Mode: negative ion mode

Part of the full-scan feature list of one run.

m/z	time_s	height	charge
667.189	241	4.8e1	-
431.192	242	3.6e2	1
433.205	242	7.5e1	-
485.104	242	6.3e1	-
223.133	242	4.1e1	-
153.092	242	3.8e1	-
389.124	242	1.9e2	-
193.049	242	1.3e2	-
650.100	242	7.0e1	-
195.063	242	5.4e1	-
369.081	243	3.1e2	1
533.167	247	1.1e2	-
551.175	248	4.4e1	-
137.010	249	5.4e1	-
369.084	250	1.7e2	1
460.133	250	1.0e2	1
209.044	252	4.0e1	-
769.206	253	4.8e1	-
1033.376	254	1.0e2	1
591.265	255	5.7e1	-
389.123	255	9.4e1	-
593.148	256	6.7e2	1
322.092	256	2.3e2	-
467.014	256	4.9e1	-
235.117	257	5.1e1	-
420.034	258	7.1e1	-
662.198	258	3.4e1	-
535.192	259	7.5e1	-
943.347	261	7.3e1	-
137.009	261	4.8e1	-
754.241	262	6.4e1	-
441.279	262	3.3e1	-
753.224	263	1.3e2	-
480.102	264	7.4e1	-
582.094	264	1.3e2	-
402.092	264	3.6e1	-
521.197	266	8.3e1	-
419.136	266	5.0e1	-
739.203	266	1.9e2	-
329.141	266	4.7e1	-
739.212	267	2.1e2	-
385.147	270	7.7e1	-
480.059	271	1.6e3	1
478.065	271	5.0e2	-
446.044	271	4.5e2	-
479.061	271	3.5e2	-
447.050	271	3.0e2	-
509.053	271	1.0e2	-
543.050	271	5.0e1	-
477.056	271	2.1e3	-
575.978	271	8.5e1	-
464.073	271	7.9e1	-
578.983	271	4.8e1	-
448.064	272	1.9e2	-
223.095	272	4.3e1	-
510.054	272	4.6e1	-
739.214	273	6.3e1	-
431.189	273	4.2e2	-
432.200	273	1.1e2	-
530.109	274	1.8e2	-
753.233	274	6.9e1	-
577.149	277	2.1e3	1
676.066	277	1.4e2	-
633.279	278	5.1e1	-
565.187	280	1.5e2	1
329.141	281	1.4e2	-
521.200	282	1.6e2	1
359.151	282	7.3e1	-
871.328	282	8.6e1	1
871.315	283	9.0e1	-
454.017	284	3.9e1	1
855.328	286	2.5e2	-
857.343	286	3.5e1	-
717.271	287	8.2e1	1
353.102	288	4.3e1	-
341.108	288	4.1e1	-
1018.377	289	4.9e1	-
565.188	292	4.2e1	-
510.197	293	7.2e1	-
732.057	294	1.1e3	1
703.108	294	3.3e2	1
483.994	294	2.5e2	1
421.996	294	6.4e1	-
649.172	294	6.2e1	-
389.131	294	4.2e1	-
223.045	294	1.9e3	-
677.132	294	8.5e2	1
164.044	294	5.8e2	-
224.064	294	4.5e2	1
339.072	294	3.6e2	-
438.995	294	2.9e2	1
427.098	294	2.3e2	-
179.070	294	2.3e2	1
208.036	294	2.2e2	1
730.053	294	1.9e2	-
115.003	294	1.4e2	-
701.120	294	1.3e2	-
149.024	294	1.1e2	-
456.003	294	1.1e2	-
309.104	294	7.8e1	-
717.092	294	6.6e1	-
768.031	294	4.4e1	-
748.052	294	3.3e1	-
731.054	295	2.0e2	-
222.055	295	7.5e1	-
401.127	295	6.9e1	1
517.136	295	6.9e1	-
737.072	295	5.9e1	-
163.041	295	5.2e1	-
728.060	295	4.7e1	-
147.045	295	4.4e1	-
711.140	295	3.8e1	-
719.246	295	3.6e1	-
705.116	295	4.2e1	-
561.123	295	3.9e1	-
445.115	295	3.5e1	-
137.012	296	4.2e1	-
577.155	297	1.6e2	1
533.166	298	1.0e2	1
223.056	299	7.8e2	-
133.013	299	3.2e2	1
115.003	299	1.4e2	-
703.101	299	1.1e2	-
149.024	300	5.3e1	-
401.119	300	4.2e1	-
187.940	300	3.5e1	-
137.007	303	5.0e1	-
357.135	304	7.1e1	-
469.207	308	1.2e2	1
409.187	308	3.3e1	-
353.105	312	5.4e1	-
533.169	312	5.6e1	-
353.098	312	3.9e1	-
632.081	312	3.5e1	-
577.159	314	3.8e1	-
501.160	316	9.5e1	1
462.090	317	7.5e2	1
500.157	317	7.1e1	-
478.086	317	5.9e2	1
137.009	320	5.1e1	-
439.162	321	4.8e1	-
235.099	321	4.5e1	-
837.310	322	3.8e1	-
116.928	323	5.2e1	-
500.157	325	9.2e1	1
677.143	325	3.5e1	-
591.169	326	7.3e2	1
691.098	326	4.4e1	-
137.006	334	4.2e1	-
451.066	335	4.4e1	-
137.010	339	4.5e1	-
543.175	343	4.7e1	1
492.108	343	3.4e1	-
508.102	343	6.7e1	1
367.109	345	4.1e1	-
591.169	345	8.2e2	1
592.170	345	2.7e2	1
736.093	345	9.7e1	-
691.090	345	4.4e1	-
464.105	351	6.2e1	-
519.315	353	3.3e1	1
852.328	356	3.4e1	1
835.331	358	7.5e1	-
529.024	359	3.3e1	-
476.091	360	3.7e3	-
492.098	360	1.3e3	1
477.105	360	1.1e3	-
478.104	360	1.0e3	1
575.026	360	1.9e2	1
592.172	360	3.9e1	-
547.035	360	4.5e1	-
591.017	362	5.8e1	1
495.106	362	5.4e1	-
591.168	363	1.2e2	-
353.099	364	4.1e1	-
592.174	371	4.1e1	-
821.323	372	1.1e2	1
137.009	374	4.8e1	-
519.314	376	4.5e1	-
640.100	382	4.5e1	-
640.119	383	3.7e1	-
641.113	384	3.3e1	-
677.281	385	6.4e1	1
647.269	393	9.7e1	1
444.138	407	4.2e1	-
137.008	454	3.5e1	-
115.920	469	3.7e1	-
137.006	471	3.8e1	-
137.009	476	3.9e1	-
115.921	492	3.6e1	-
125.877	512	3.3e1	-
137.008	515	3.7e1	-
137.010	516	3.8e1	-
125.873	517	3.4e1	-
530.087	538	1.2e2	1
102.949	541	3.3e1	-
137.010	541	4.0e1	-
125.874	557	3.5e1	-
530.089	560	6.9e1	-
137.008	564	3.8e1	-
